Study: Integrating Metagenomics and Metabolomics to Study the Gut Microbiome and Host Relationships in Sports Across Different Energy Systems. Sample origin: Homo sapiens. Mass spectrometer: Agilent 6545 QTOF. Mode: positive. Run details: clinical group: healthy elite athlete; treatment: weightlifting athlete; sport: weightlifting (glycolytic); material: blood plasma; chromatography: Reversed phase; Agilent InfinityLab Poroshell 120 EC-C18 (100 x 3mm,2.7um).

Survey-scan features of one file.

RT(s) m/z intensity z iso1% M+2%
877 338.393 1.4e3 - - -
878 435.348 3.2e3 - - -
878 521.385 2.9e3 2 86 -
878 577.408 2.7e3 - - -
878 767.538 2.4e3 - - -
878 883.497 2.4e3 - - -
878 417.337 2.2e3 - - -
878 633.469 2.1e3 - - -
878 399.250 1.9e3 - - -
878 256.300 1.8e3 - - -
878 295.227 1.2e3 - - -
879 866.506 1.4e3 - - -
879 549.412 1.4e3 - - -
879 560.403 1.3e3 - - -
880 135.044 6.0e3 - - -
880 920.454 2.9e3 - - -
880 771.574 2.5e3 - - -
880 788.348 2.1e3 - - -
881 531.367 4.6e3 - - -
881 161.097 4.6e3 - - -
881 532.371 3.4e3 - - -
881 479.334 2.2e3 - - -
881 858.495 1.7e3 - - -
881 727.563 1.4e3 - - -
881 503.333 1.3e3 - - -
882 491.374 4.7e3 1 39 -
882 797.453 3.7e3 1 64 -
882 499.373 3.2e3 - - -
882 922.463 2.1e3 - - -
882 271.320 2.0e3 - - -
882 878.487 1.8e3 - - -
882 118.967 1.6e3 - - -
882 309.204 1.6e3 - - -
883 719.539 2.0e3 - - -
883 946.471 1.4e3 - - -
884 329.248 5.2e3 - - -
884 797.590 4.7e3 - - -
884 713.501 3.5e3 1 46 -
884 313.147 3.0e3 - - -
884 853.557 2.2e3 - - -
884 82.938 2.0e3 - - -
884 848.641 1.9e3 - - -
884 774.650 1.9e3 - - -
884 575.466 1.6e3 - - -
884 600.468 1.5e3 - - -
884 451.378 1.4e3 - - -
884 158.154 1.4e3 - - -
884 898.461 1.2e3 - - -
885 821.530 6.2e3 - - -
885 773.622 3.7e3 - - -
885 807.633 3.6e3 - - -
885 799.541 2.7e3 - - -
885 872.549 2.6e3 - - -
885 816.635 2.3e3 - - -
885 745.557 2.2e3 - - -
885 719.576 2.1e3 - - -
885 620.486 1.9e3 - - -
885 850.566 1.8e3 - - -
885 856.716 1.8e3 - - -
885 736.571 1.3e3 - - -
885 835.661 3.1e3 1 61 -
885 463.341 2.4e3 - - -
885 823.530 2.3e3 - - -
885 773.652 2.1e3 - - -
885 141.114 1.8e3 - - -
885 799.636 1.6e3 - - -
885 823.600 1.4e3 - - -
885 594.487 1.3e3 - - -
886 543.401 4.0e3 - - -
886 503.410 3.8e3 - - -
886 794.514 2.2e3 1 60 -
886 764.599 2.2e3 - - -
886 236.237 1.4e3 - - -
886 748.533 1.3e3 - - -
887 378.299 4.5e3 - - -
887 407.334 1.6e3 - - -
887 803.539 1.4e3 - - -
887 948.474 1.2e3 - - -
888 465.218 6.6e3 - - -
888 239.237 5.9e3 - - -
888 640.536 2.7e3 - - -
888 575.392 2.1e3 - - -
888 541.387 2.1e3 - - -
888 59.931 1.9e3 - - -
888 353.267 1.8e3 - - -
888 477.394 1.8e3 - - -
888 445.369 1.6e3 - - -
888 702.560 1.5e3 - - -
888 149.036 1.5e3 - - -
888 595.494 1.3e3 - - -
888 520.435 1.3e3 - - -
889 823.516 2.0e3 - - -
889 886.526 1.8e3 - - -
889 102.955 1.7e3 - - -
889 830.695 1.7e3 - - -
889 740.642 1.7e3 - - -
890 628.376 1.9e3 - - -
890 849.640 1.6e3 - - -
891 281.248 6.6e3 - - -
891 766.533 4.8e3 - - -
